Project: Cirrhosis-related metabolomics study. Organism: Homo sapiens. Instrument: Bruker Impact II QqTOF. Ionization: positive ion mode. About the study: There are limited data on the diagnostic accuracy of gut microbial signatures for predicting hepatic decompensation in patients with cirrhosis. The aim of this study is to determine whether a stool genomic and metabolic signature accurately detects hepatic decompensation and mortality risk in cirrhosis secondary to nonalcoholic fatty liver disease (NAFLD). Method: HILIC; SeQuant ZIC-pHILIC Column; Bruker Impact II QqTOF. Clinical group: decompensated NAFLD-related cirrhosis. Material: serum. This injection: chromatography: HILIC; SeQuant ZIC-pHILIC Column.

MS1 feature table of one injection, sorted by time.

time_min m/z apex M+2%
34.42 199.170 4.9e2 -
34.42 73.065 4.7e2 -
34.43 168.075 5.9e2 -
34.48 89.060 5.3e2 -
34.49 144.982 5.7e2 -
34.51 91.054 8.0e2 -
34.51 344.228 5.7e2 -
34.51 723.944 4.8e2 -
34.51 378.089 4.6e2 -
34.52 126.074 5.9e2 -
34.52 300.202 4.1e2 -
34.55 403.096 8.3e2 -
34.55 376.341 7.5e2 -
34.55 269.210 4.1e2 -
34.56 376.345 7.7e2 -
34.56 269.247 7.1e2 -
34.56 155.107 6.1e2 -
34.56 141.090 5.4e2 -
34.60 433.243 8.8e2 -
34.62 153.090 4.0e2 -
34.66 420.337 7.9e2 -
34.66 239.149 7.5e2 -
34.66 314.146 6.1e2 -
34.66 419.319 5.4e2 -
34.66 244.190 4.3e2 -
34.68 297.241 6.1e2 -
34.68 426.213 5.3e2 -
34.74 420.330 7.4e2 -
34.74 172.134 5.4e2 -
34.74 163.075 5.3e2 -
34.74 325.311 4.5e2 -
34.74 185.118 3.8e2 -
34.75 181.072 8.9e2 -
34.75 313.276 3.7e2 -
34.76 227.199 5.2e2 -
34.77 171.101 5.6e2 -
34.77 331.227 5.4e2 -
34.77 723.933 5.3e2 -
34.79 115.112 7.5e2 -
34.79 241.216 6.3e2 -
34.80 311.295 6.9e2 -
34.80 723.944 5.7e2 -
34.84 682.488 6.2e2 -
34.85 213.149 3.5e2 -
34.88 101.060 4.1e2 -
34.90 330.218 4.7e2 -
34.90 382.081 4.1e2 -
34.95 696.928 4.8e2 -
